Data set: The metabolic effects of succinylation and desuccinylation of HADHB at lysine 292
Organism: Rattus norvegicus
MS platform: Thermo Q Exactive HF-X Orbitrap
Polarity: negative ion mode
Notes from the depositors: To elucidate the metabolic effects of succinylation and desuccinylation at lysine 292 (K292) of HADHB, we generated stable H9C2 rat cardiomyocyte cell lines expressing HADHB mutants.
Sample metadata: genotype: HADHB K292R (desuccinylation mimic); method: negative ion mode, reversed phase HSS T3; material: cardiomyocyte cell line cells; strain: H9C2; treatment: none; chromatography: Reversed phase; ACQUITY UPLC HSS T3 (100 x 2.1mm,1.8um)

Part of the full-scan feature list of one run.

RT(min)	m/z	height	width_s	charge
5.72	505.2067	6.8e5	3	-
5.72	375.0241	6.3e5	4	-
5.72	520.2161	5.9e5	8	-
5.72	558.3337	5.6e5	10	-
5.72	280.1682	5.5e5	11	-
5.72	131.0897	5.0e5	29	-
5.72	198.9310	4.5e5	28	-
5.72	171.9464	4.4e5	15	-
5.73	309.1352	5.0e6	5	1
5.73	211.0353	3.9e6	5	-
5.73	301.1199	2.6e6	23	-
5.73	87.0439	2.2e6	5	-
5.73	180.1021	1.5e6	4	-
5.73	445.1854	1.3e6	4	-
5.73	235.1341	1.2e6	7	-
5.73	481.1619	8.4e5	6	-
5.73	219.1055	8.2e5	10	-
5.73	167.0530	6.3e5	4	-
5.73	724.5186	5.4e5	10	-
5.73	498.2886	5.1e5	6	-
5.73	285.2703	4.7e5	12	-
5.73	146.9818	4.5e5	5	-
5.74	177.0915	4.0e6	5	-
5.74	249.1129	4.0e6	5	-
5.74	207.1387	1.5e6	5	-
5.74	765.5418	9.2e5	11	-
5.74	764.5986	9.1e5	21	-
5.74	523.2867	7.4e5	14	-
5.74	501.2802	6.6e5	27	-
5.74	793.5752	5.6e5	8	-
5.74	285.1704	5.5e5	17	-
5.74	227.0299	5.2e5	4	-
5.75	153.0910	3.3e6	5	-
5.75	269.1211	1.9e6	7	-
5.75	94.9895	4.3e5	10	-
5.77	211.1336	3.8e6	9	1
5.77	315.1797	3.7e6	5	1
5.77	304.2116	1.5e6	11	-
5.77	286.2012	1.2e6	7	-
5.77	226.1803	6.4e5	9	-
5.77	159.9385	6.3e5	33	-
5.77	282.2515	5.9e5	50	-
5.77	330.2359	5.8e5	8	-
5.77	309.2794	5.1e5	8	-
5.77	323.1496	4.2e5	8	-
5.78	153.1276	4.3e6	4	-
5.78	227.1285	2.9e6	12	-
5.78	179.1072	1.5e6	5	-
5.78	209.1085	1.2e6	6	-
5.78	281.0851	7.3e5	5	-
5.78	262.1570	7.1e5	5	-
5.78	183.1383	7.0e5	9	-
5.78	175.0765	5.5e5	3	-
5.78	207.0873	5.2e5	4	-
5.78	233.1185	4.8e5	6	-
5.79	189.1125	3.1e6	4	-
5.79	319.0682	5.7e5	8	-
5.79	177.0676	4.7e5	5	-
5.79	127.0503	4.5e5	20	-
5.79	160.9350	4.4e5	11	-
5.79	229.1805	4.2e5	6	-
5.79	173.0449	4.0e5	5	-
5.80	163.0392	1.4e6	5	-
5.80	195.0653	7.6e5	4	-
5.80	841.5832	7.3e5	20	-
5.80	283.1908	6.8e5	11	-
5.80	544.2654	4.5e5	31	-
5.82	634.2854	7.6e5	11	-
5.82	286.2384	7.2e5	3	-
5.82	598.3097	7.0e5	9	-
5.82	115.9195	6.6e5	42	-
5.82	201.1488	6.4e5	11	-
5.82	84.6203	4.2e5	24	-
5.82	116.0423	4.2e5	38	-
5.83	818.5964	3.5e6	17	-
5.83	600.3255	1.7e6	32	-
5.83	331.2495	9.1e5	3	-
5.83	775.5990	6.6e5	17	-
5.83	724.5290	5.8e5	8	-
5.83	330.1337	5.5e5	15	-
5.84	258.1525	1.7e6	8	1
5.84	105.0183	1.6e6	267	-
5.84	842.5955	1.1e6	14	-
5.84	766.5303	9.4e5	7	-
5.84	716.5250	5.9e5	19	-
5.84	180.9890	4.0e5	8	-
5.85	241.1440	5.7e6	5	-
5.85	207.1020	2.1e6	7	-
5.85	840.5765	1.3e6	20	-
5.85	739.5396	1.1e6	20	-
5.85	135.8939	8.6e5	37	-
5.87	263.1308	2.7e6	12	-
5.87	525.3059	1.8e6	16	-
5.88	327.2170	4.8e6	5	-
5.88	276.1592	3.0e6	5	-
5.88	195.1382	2.6e6	5	-
5.88	197.8076	2.4e6	49	-
5.89	237.0581	4.9e6	4	-
5.89	165.0397	4.8e6	5	-
5.89	149.0089	4.3e6	4	-
5.89	242.0395	4.1e6	3	-
5.89	227.0211	3.7e6	4	-
5.89	479.1261	3.2e6	4	-
5.89	321.0622	2.6e6	4	-
5.89	532.0371	2.2e6	3	-
5.89	243.0368	1.5e6	4	-
5.90	276.0361	5.3e6	4	-
5.90	816.5770	4.2e6	17	-
5.90	217.0866	2.8e6	5	-
5.90	225.0055	2.3e6	4	-
5.90	177.0377	2.1e6	5	-
5.90	238.0942	1.7e6	4	-
5.90	583.3791	1.7e6	7	-
5.90	765.5413	1.4e6	8	-
5.90	94.9796	1.2e6	11	-
5.90	199.8043	1.2e6	36	-
5.92	749.5280	2.2e6	8	-
5.93	737.5361	2.6e6	21	-
5.94	127.0754	2.8e6	5	-
5.94	687.5446	2.2e6	21	-
5.94	177.0914	1.3e6	5	-
5.95	229.0870	1.6e6	3	-
5.95	89.0266	1.2e6	6	-
5.95	159.0651	9.6e5	6	-
5.97	529.2418	4.7e6	5	1
5.97	512.2335	2.9e6	5	-
5.97	619.2855	1.6e6	19	-
5.98	102.8293	5.8e6	5	-
5.98	91.5165	5.7e6	3	-
5.98	511.2268	4.8e6	5	-
5.98	223.1332	4.6e6	7	-
5.98	91.6279	4.3e6	3	-
5.98	91.7359	4.3e6	3	-
5.98	205.9014	3.8e6	4	-
5.98	103.0760	3.4e6	6	-
5.98	206.1525	3.0e6	4	-
5.98	501.3349	2.6e6	7	-
5.98	311.1866	2.3e6	7	-
5.98	103.0800	2.3e6	7	-
5.98	820.5974	2.2e6	4	-
5.98	377.2002	1.4e6	8	-
5.98	143.0340	1.3e6	5	-
5.99	407.2791	3.4e6	6	-
5.99	191.0186	1.8e6	11	-
5.99	531.2606	1.7e6	9	-
5.99	164.0710	1.7e6	5	-
6.00	525.2972	2.6e6	6	-
6.00	187.1333	2.2e6	7	-
6.00	229.1805	2.1e6	5	-
6.00	103.0389	1.3e6	18	-
6.02	146.0363	3.9e6	4	-
6.02	511.2890	2.8e6	5	-
6.02	249.1130	2.5e6	5	-
6.02	117.0546	1.2e6	7	-
6.03	469.2615	3.2e6	7	-
6.03	308.0988	1.9e6	16	-
6.03	105.0182	1.9e6	40	-
6.03	229.2139	1.5e6	25	-
6.03	857.5054	1.4e6	7	-
6.03	350.1083	1.3e6	14	-
6.03	193.0862	1.2e6	10	-
6.03	201.1127	1.0e6	9	-
6.03	166.0500	9.2e5	8	-
6.04	265.1650	3.5e6	4	-
6.04	289.2294	2.2e6	3	-
6.04	239.1644	2.1e6	4	-
6.04	311.2104	2.0e6	4	-
6.04	195.8100	1.8e6	71	-
6.04	90.0267	1.7e6	41	-
6.04	149.0089	1.7e6	5	-
6.04	116.0342	1.5e6	43	-
6.04	570.2846	1.3e6	12	-
6.05	229.1440	1.8e6	8	-
6.05	507.2913	1.4e6	7	-
6.05	89.0269	1.3e6	5	-
6.05	125.0233	1.2e6	20	-
6.05	172.1054	1.0e6	28	-
6.07	265.1443	2.1e6	7	-
6.07	549.1024	1.9e6	5	-
6.07	217.0024	9.9e5	7	-
6.07	130.0498	9.9e5	11	-
6.08	155.0008	1.9e6	24	-
6.08	287.2224	1.8e6	7	-
6.08	151.0249	1.7e6	144	-
6.08	164.0709	1.5e6	26	-
6.08	255.1596	1.2e6	8	-
6.08	159.0291	9.3e5	14	-
6.08	131.0703	8.9e5	18	-
6.08	151.0612	8.5e5	19	-
6.08	141.0092	6.9e5	18	-
6.09	269.2488	9.5e5	33	-
6.09	85.0283	8.1e5	19	-
6.10	194.1180	2.3e6	6	-
6.10	283.1105	2.0e6	11	-
6.10	203.1287	2.0e6	4	-
6.10	505.2067	1.9e6	6	-
6.10	481.1637	1.8e6	5	-
6.10	207.1023	1.2e6	4	-
6.10	778.5524	1.2e6	5	-
6.10	392.1199	8.4e5	17	-
